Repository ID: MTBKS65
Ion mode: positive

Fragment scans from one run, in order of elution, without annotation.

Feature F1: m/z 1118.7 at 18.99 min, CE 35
strong (>30%): 492.8 735.5 822.1 910.7 970.4
medium (5-30%): 501.5

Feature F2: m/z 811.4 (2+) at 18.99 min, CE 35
strong (>30%): 680.1 736.3 737.0
medium (5-30%): 666.5 681.0 722.6 788.1 793.6 1164.6 1165.6

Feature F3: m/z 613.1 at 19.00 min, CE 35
strong (>30%): 410.0
medium (5-30%): 400.3 451.3
weak (<5%): 398.4 399.3 448.2 449.4 450.3 580.3

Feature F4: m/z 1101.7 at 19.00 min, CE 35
strong (>30%): 647.3 665.2
medium (5-30%): 485.3 486.2 607.4 891.4 892.4 970.4 1043.4 1083.7

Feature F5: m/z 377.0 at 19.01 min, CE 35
strong (>30%): 308.0 309.0

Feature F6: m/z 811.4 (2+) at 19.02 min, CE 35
strong (>30%): 680.1 736.6
medium (5-30%): 665.8 681.0 722.7 737.5 788.1 1065.5 1164.5 1165.6

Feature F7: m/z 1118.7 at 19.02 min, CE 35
strong (>30%): 960.9 965.8 1011.4 1070.2

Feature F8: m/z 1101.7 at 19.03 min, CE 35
strong (>30%): 647.4 665.2 1083.6
medium (5-30%): 339.3 485.2 486.3 607.3 892.3 970.5 1043.5

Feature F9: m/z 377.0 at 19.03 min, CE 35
strong (>30%): 309.0
medium (5-30%): 308.0

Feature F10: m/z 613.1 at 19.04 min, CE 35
strong (>30%): 410.1
medium (5-30%): 398.2 399.2 400.3 448.2 449.4 450.3 451.2 580.4
weak (<5%): 437.9

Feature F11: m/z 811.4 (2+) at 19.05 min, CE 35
strong (>30%): 680.2 736.7 737.5
medium (5-30%): 666.2 681.0 722.7 788.3 789.0 1165.6 1222.6

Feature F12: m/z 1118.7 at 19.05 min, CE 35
strong (>30%): 680.7

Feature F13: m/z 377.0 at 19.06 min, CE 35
strong (>30%): 309.0
medium (5-30%): 308.0

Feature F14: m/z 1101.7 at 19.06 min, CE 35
strong (>30%): 647.3 665.2
medium (5-30%): 339.3 485.3 486.2 607.3 891.4 892.5 1043.3 1083.6

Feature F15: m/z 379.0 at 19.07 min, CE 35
strong (>30%): 310.9
medium (5-30%): 310.0

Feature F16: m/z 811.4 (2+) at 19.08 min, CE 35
strong (>30%): 680.2 736.3 737.0
medium (5-30%): 666.1 722.7 788.3 794.0 1065.4 1164.5 1165.5

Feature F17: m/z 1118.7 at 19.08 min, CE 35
strong (>30%): 453.5 651.2
medium (5-30%): 1063.7 1100.9

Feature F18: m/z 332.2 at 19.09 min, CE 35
strong (>30%): 144.2 172.1 189.2 258.2 315.2
medium (5-30%): 158.2 240.0 259.3 301.2 314.2

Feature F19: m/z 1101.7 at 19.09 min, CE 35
strong (>30%): 665.3
medium (5-30%): 339.1 485.3 486.3 607.3 647.2 891.3 892.4 1043.5 1083.7

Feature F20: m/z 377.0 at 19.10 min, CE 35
strong (>30%): 309.0
medium (5-30%): 308.0

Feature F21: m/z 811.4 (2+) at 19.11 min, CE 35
strong (>30%): 680.2 736.7
medium (5-30%): 666.1 681.1 722.7 737.6 788.2 1066.5 1164.5 1165.5

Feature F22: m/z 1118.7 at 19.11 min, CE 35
strong (>30%): 775.6 892.4 1092.1 1118.6

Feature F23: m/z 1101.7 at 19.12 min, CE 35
strong (>30%): 647.4 665.2 1083.5
medium (5-30%): 485.3 486.3 607.3 891.3 892.4 1043.4
weak (<5%): 970.4

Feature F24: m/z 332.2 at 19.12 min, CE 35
strong (>30%): 144.1 172.2 189.2 258.1 315.2
medium (5-30%): 158.3 301.2 314.2
weak (<5%): 240.2 259.2

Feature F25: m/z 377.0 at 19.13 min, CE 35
strong (>30%): 309.0
medium (5-30%): 308.0

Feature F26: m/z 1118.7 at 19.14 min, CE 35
strong (>30%): 933.9

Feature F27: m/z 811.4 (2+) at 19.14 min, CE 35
strong (>30%): 680.5 736.6
medium (5-30%): 666.1 679.8 722.7 737.5 788.1 1164.5 1165.6 1222.6

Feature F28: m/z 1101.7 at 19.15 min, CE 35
strong (>30%): 665.3 1083.6
medium (5-30%): 339.2 485.3 486.3 607.3 647.4 891.4 970.4 1043.6

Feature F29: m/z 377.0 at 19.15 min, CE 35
strong (>30%): 308.0 309.0

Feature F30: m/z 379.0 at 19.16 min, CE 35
strong (>30%): 310.1 311.0

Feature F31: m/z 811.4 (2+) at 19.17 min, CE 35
strong (>30%): 680.2 736.7
medium (5-30%): 666.6 681.0 722.9 737.4 788.6 793.6 1164.5 1165.6

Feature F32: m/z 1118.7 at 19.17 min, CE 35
strong (>30%): 448.3 882.9 1074.7 1082.5 1096.2
medium (5-30%): 373.0 795.3 811.3 1100.2

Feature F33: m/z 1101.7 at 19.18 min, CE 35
strong (>30%): 665.2
medium (5-30%): 485.3 486.3 607.2 647.3 891.5 1043.4 1083.6
weak (<5%): 892.4 970.4

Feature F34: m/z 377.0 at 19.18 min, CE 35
strong (>30%): 309.0
medium (5-30%): 308.0

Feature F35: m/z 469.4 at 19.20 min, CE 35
strong (>30%): 404.1 412.0 415.5 435.7 446.8 461.3 469.1
medium (5-30%): 230.0 412.9 427.9

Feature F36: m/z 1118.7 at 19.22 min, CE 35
strong (>30%): 516.7 666.5 668.1 957.3 1021.1

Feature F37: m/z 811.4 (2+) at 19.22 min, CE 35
strong (>30%): 680.2 736.7
medium (5-30%): 666.1 681.0 722.7 737.4 788.2 1164.5 1165.5 1222.6

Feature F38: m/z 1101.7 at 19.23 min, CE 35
strong (>30%): 665.2
medium (5-30%): 339.3 485.3 504.2 607.2 647.3 891.6 970.7 1043.4 1083.6

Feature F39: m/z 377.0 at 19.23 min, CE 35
strong (>30%): 309.0
medium (5-30%): 308.0

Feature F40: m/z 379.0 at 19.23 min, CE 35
strong (>30%): 311.0
medium (5-30%): 310.0

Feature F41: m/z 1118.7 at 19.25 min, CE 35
strong (>30%): 731.3 972.6 1100.2
medium (5-30%): 623.2 667.4

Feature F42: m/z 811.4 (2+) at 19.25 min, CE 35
strong (>30%): 680.1 736.3 737.0
medium (5-30%): 666.6 681.1 722.7 787.8 788.5 1164.5 1165.5

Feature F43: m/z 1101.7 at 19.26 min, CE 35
strong (>30%): 665.4
medium (5-30%): 485.3 486.3 607.3 647.4 891.2 892.3 970.3 1043.4 1083.6

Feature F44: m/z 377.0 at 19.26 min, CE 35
strong (>30%): 308.0 309.0

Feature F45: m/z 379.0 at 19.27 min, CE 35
strong (>30%): 310.0 311.0

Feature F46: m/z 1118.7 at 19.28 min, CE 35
strong (>30%): 507.3 681.3 755.8 1101.4

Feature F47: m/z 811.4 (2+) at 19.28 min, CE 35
strong (>30%): 680.4 736.7 737.5
medium (5-30%): 666.2 679.8 722.7 788.5 794.2 1164.6 1165.6

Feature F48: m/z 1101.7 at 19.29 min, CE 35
strong (>30%): 665.3
medium (5-30%): 485.3 486.3 504.3 607.4 647.3 1043.5 1083.5
weak (<5%): 339.3 892.4

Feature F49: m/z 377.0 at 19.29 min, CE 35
strong (>30%): 308.1 309.0

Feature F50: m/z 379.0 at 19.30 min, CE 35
strong (>30%): 310.0 311.0

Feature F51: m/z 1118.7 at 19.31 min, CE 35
strong (>30%): 708.3 1074.1
medium (5-30%): 757.3 1092.0

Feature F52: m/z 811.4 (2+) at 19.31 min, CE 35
strong (>30%): 680.5 736.7
medium (5-30%): 666.1 679.9 722.8 737.6 788.2 793.5 1164.5 1165.6

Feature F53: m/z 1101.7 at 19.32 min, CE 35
strong (>30%): 665.2 1083.6
medium (5-30%): 485.3 486.2 607.3 647.3 891.3 892.4 970.4 1043.5

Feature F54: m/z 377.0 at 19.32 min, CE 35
strong (>30%): 309.0
medium (5-30%): 308.0

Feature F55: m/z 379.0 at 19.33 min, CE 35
strong (>30%): 310.0 311.0

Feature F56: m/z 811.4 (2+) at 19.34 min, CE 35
strong (>30%): 680.1 736.7
medium (5-30%): 666.4 681.0 722.7 737.5 788.2 794.0 1164.5 1165.6

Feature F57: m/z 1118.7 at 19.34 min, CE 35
strong (>30%): 915.5
medium (5-30%): 409.0 776.3

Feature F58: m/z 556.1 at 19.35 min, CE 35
strong (>30%): 410.0
weak (<5%): 162.1

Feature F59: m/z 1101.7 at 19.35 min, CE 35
strong (>30%): 665.3 1083.6
medium (5-30%): 485.3 486.3 607.3 647.4 891.4 892.5 1043.4
weak (<5%): 970.4

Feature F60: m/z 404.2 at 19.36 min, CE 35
strong (>30%): 225.1 242.1 284.3 386.0 404.2
medium (5-30%): 282.0 336.2 362.8 387.3 395.6

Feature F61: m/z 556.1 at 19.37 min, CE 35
strong (>30%): 410.0

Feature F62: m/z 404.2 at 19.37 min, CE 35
strong (>30%): 200.0 225.2 283.1 284.2 289.0 310.5 373.1 386.0 388.3 392.5

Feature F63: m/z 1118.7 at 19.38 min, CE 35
strong (>30%): 956.0 1101.5
medium (5-30%): 1031.0 1082.2 1100.3

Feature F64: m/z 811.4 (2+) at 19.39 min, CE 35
strong (>30%): 680.5 736.6
medium (5-30%): 666.5 679.8 722.7 737.5 788.1 793.8 1164.5 1165.6

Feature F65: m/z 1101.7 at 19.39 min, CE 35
strong (>30%): 647.2 665.3
medium (5-30%): 485.3 486.3 607.4 891.5 970.6 1043.4 1083.7
weak (<5%): 339.3

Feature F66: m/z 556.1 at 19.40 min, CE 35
strong (>30%): 410.1
weak (<5%): 162.1

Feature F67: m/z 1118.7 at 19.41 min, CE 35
strong (>30%): 608.2 967.5

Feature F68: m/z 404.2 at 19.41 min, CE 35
strong (>30%): 224.9 247.2 301.6 362.1 368.6
medium (5-30%): 242.0 284.3 339.3 372.1 376.3

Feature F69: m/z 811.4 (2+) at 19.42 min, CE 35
strong (>30%): 680.5 736.6
medium (5-30%): 666.1 679.8 722.7 737.4 788.5 1065.5 1164.6 1165.6

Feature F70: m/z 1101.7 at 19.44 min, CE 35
strong (>30%): 665.3 1083.6
medium (5-30%): 339.3 485.3 486.2 607.2 647.3 891.3 970.5 1043.4

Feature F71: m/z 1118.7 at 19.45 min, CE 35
strong (>30%): 476.3 616.4 1090.0

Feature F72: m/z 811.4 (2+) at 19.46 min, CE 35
strong (>30%): 680.1 736.6
medium (5-30%): 666.2 681.0 722.7 737.5 788.1 793.2 1164.5 1165.5

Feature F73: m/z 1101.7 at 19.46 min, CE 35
strong (>30%): 665.3 1083.6
medium (5-30%): 485.3 486.3 607.3 647.4 891.5 1043.4
weak (<5%): 504.0 970.7

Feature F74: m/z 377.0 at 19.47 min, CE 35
strong (>30%): 309.1
medium (5-30%): 308.0

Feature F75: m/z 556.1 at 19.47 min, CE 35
strong (>30%): 410.0
medium (5-30%): 162.1 378.9 493.4 504.4 531.3 531.9 543.8
weak (<5%): 520.7 533.3

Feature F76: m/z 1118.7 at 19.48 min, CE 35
strong (>30%): 609.4 681.5 737.4 794.3 1005.6
medium (5-30%): 719.3 908.2 1082.2

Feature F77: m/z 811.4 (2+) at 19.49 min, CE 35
strong (>30%): 680.0 736.6
medium (5-30%): 666.1 681.0 722.7 737.4 788.1 1065.4 1164.5 1165.5

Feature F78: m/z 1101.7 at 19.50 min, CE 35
strong (>30%): 665.3
medium (5-30%): 485.3 607.4 647.3 745.4 891.3 970.5 1043.5 1083.6
weak (<5%): 486.1

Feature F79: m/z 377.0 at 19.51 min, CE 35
strong (>30%): 308.0 309.0

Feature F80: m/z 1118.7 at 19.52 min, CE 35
strong (>30%): 588.4 620.4 689.4

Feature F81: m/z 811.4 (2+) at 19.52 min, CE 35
strong (>30%): 680.5 736.6
medium (5-30%): 666.5 679.9 722.6 737.4 788.1 1164.5 1165.5 1221.6

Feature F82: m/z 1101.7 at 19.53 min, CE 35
strong (>30%): 665.2 1083.6
medium (5-30%): 339.3 485.3 486.3 607.3 647.3 891.5 892.4 1043.4

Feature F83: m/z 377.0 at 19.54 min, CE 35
strong (>30%): 308.0 309.0

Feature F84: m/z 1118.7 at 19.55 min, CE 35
strong (>30%): 668.4 1004.7 1083.8
medium (5-30%): 487.8 599.5 722.1

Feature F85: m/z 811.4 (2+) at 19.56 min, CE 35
strong (>30%): 680.5 736.7
medium (5-30%): 666.2 679.8 723.1 737.6 788.3 1164.6 1165.6 1222.6

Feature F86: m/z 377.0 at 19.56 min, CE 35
strong (>30%): 308.1 309.1

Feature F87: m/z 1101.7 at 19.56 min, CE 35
strong (>30%): 665.3 1083.6
medium (5-30%): 339.2 485.3 486.3 607.4 647.3 891.4 970.5 1043.5

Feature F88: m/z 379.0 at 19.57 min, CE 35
strong (>30%): 310.0 311.0

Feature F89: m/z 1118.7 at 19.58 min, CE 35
strong (>30%): 1101.8
medium (5-30%): 339.2 1015.6

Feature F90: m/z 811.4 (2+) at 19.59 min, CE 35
strong (>30%): 680.1 736.7
medium (5-30%): 666.2 681.0 722.8 737.5 788.2 793.3 1164.6 1165.6

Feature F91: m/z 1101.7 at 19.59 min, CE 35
strong (>30%): 647.2 665.2
medium (5-30%): 339.2 485.3 486.3 607.3 891.5 970.5 1043.5 1083.6

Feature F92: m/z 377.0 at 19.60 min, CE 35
strong (>30%): 308.0 309.0

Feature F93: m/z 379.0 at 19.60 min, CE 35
strong (>30%): 310.0 311.0

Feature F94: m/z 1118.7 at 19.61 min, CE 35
strong (>30%): 1054.8 1100.8
medium (5-30%): 666.3

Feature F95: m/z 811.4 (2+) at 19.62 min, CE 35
strong (>30%): 680.1 736.6
medium (5-30%): 666.1 680.9 722.7 737.6 788.2 1164.5 1165.6 1222.6

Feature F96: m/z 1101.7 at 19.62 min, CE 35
strong (>30%): 665.2
medium (5-30%): 485.3 486.2 607.3 647.3 891.4 892.3 970.4 1043.5 1083.6

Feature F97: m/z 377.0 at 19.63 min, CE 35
strong (>30%): 309.0
medium (5-30%): 308.0

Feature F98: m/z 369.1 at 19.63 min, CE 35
strong (>30%): 207.1
medium (5-30%): 130.3 249.1 327.3 328.2 340.5 351.1
weak (<5%): 201.0 323.1 325.1

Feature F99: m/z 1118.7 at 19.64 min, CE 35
strong (>30%): 791.6

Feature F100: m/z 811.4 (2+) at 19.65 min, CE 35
strong (>30%): 680.1 736.7
medium (5-30%): 666.1 681.0 723.1 737.5 788.3 793.4 1164.5 1165.5

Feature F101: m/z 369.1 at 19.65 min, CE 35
strong (>30%): 207.2
medium (5-30%): 249.1 327.4 328.3 333.2 341.0 351.1 360.1
weak (<5%): 189.4 323.2

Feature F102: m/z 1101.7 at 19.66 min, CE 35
strong (>30%): 665.3 1083.5
medium (5-30%): 485.3 486.3 607.2 647.4 891.5 892.5 970.6 1043.5

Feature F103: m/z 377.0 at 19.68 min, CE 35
strong (>30%): 308.0 309.0

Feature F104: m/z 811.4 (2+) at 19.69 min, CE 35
strong (>30%): 680.2 736.7
medium (5-30%): 666.2 680.9 723.1 737.5 788.5 1066.5 1164.6 1165.6

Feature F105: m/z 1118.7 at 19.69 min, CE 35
strong (>30%): 682.9 762.0 883.1
medium (5-30%): 471.3

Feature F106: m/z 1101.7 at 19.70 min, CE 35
strong (>30%): 665.3 1083.6
medium (5-30%): 339.3 485.3 486.3 607.2 647.2 891.5 970.4 1043.4

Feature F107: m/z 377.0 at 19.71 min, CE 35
strong (>30%): 308.0 308.9

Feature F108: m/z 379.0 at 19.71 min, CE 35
strong (>30%): 310.0 311.0

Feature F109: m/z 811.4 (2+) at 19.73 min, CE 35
strong (>30%): 680.1 736.7
medium (5-30%): 666.2 680.9 722.8 737.5 788.2 1164.6 1165.5 1222.7

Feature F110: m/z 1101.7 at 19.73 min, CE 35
strong (>30%): 665.3 1083.6
medium (5-30%): 485.3 486.2 607.2 647.4 891.4 970.4 1043.5
weak (<5%): 988.6

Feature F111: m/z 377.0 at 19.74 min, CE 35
strong (>30%): 308.0 309.0

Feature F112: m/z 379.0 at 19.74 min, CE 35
strong (>30%): 310.0 311.0

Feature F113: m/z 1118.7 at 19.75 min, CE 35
strong (>30%): 869.2 1091.7
medium (5-30%): 735.5 1094.4

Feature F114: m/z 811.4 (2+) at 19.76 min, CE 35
strong (>30%): 680.2 736.8
medium (5-30%): 666.2 681.0 722.8 737.5 788.5 794.3 1164.7 1165.6

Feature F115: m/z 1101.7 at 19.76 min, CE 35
strong (>30%): 665.3
medium (5-30%): 339.3 485.3 486.3 647.4 891.5 892.5 1043.5 1083.6
weak (<5%): 859.5

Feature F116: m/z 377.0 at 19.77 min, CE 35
strong (>30%): 309.0
medium (5-30%): 308.0

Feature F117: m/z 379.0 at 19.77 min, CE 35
strong (>30%): 310.0 311.0

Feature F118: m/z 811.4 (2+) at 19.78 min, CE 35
strong (>30%): 680.2 736.7
medium (5-30%): 666.2 681.0 723.0 737.5 788.2 793.7 1164.5 1165.6
